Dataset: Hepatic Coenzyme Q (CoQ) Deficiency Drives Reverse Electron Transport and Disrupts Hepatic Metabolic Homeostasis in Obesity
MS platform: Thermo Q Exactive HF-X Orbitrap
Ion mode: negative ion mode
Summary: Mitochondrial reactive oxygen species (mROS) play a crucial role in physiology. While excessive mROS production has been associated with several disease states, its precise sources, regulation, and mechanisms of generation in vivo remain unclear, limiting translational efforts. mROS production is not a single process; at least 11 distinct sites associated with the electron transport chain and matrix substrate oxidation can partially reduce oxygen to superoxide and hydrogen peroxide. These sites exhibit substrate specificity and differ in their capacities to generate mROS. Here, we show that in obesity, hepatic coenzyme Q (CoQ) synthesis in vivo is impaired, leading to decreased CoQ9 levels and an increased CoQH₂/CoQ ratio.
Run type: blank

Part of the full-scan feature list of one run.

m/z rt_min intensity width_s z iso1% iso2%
174.921 19.57 5.2e3 48 - - -
95.025 19.59 5.0e3 25 - - -
126.905 19.61 2.2e4 39 - - -
114.936 19.64 4.9e4 44 - - -
197.093 19.64 1.6e4 159 - - -
268.902 19.64 6.6e3 29 - - -
148.907 19.67 2.7e4 29 - - -
180.926 19.67 1.3e4 88 - - -
214.967 19.67 1.1e4 101 - - -
116.963 19.67 7.1e3 9 - - -
287.912 19.67 7.0e3 74 - - -
166.016 19.67 5.6e3 52 - - -
306.898 19.67 5.6e3 86 - - -
221.155 19.67 5.5e3 86 - - -
73.041 19.67 5.4e3 56 - - -
210.932 19.69 4.3e4 97 - - -
190.931 19.69 3.8e4 100 - - -
310.935 19.69 2.6e4 145 - - -
174.975 19.69 1.1e4 127 - - -
94.947 19.69 9.6e3 28 - - -
140.925 19.69 5.9e3 14 - - -
178.934 19.69 5.8e3 26 - - -
269.213 19.69 5.7e3 110 - - -
73.018 19.69 5.7e3 182 - - -
134.047 19.69 5.4e3 107 - - -
326.909 19.69 5.2e3 6 - - -
98.025 19.69 5.0e3 90 - - -
376.907 19.72 1.0e4 130 - - -
400.868 19.75 7.8e3 78 - - -
193.010 19.75 4.9e3 54 - - -
209.934 19.80 1.0e4 104 - - -
148.907 19.85 2.5e4 11 - - -
192.985 19.88 9.5e3 155 - - -
180.943 19.88 8.2e3 22 - - -
341.182 19.88 7.9e3 110 - - -
391.289 19.88 5.3e3 96 - - -
206.950 19.90 2.3e4 34 - - -
182.922 19.90 7.1e3 22 - - -
119.976 19.90 5.4e3 69 - - -
304.930 19.90 5.2e3 68 - - -
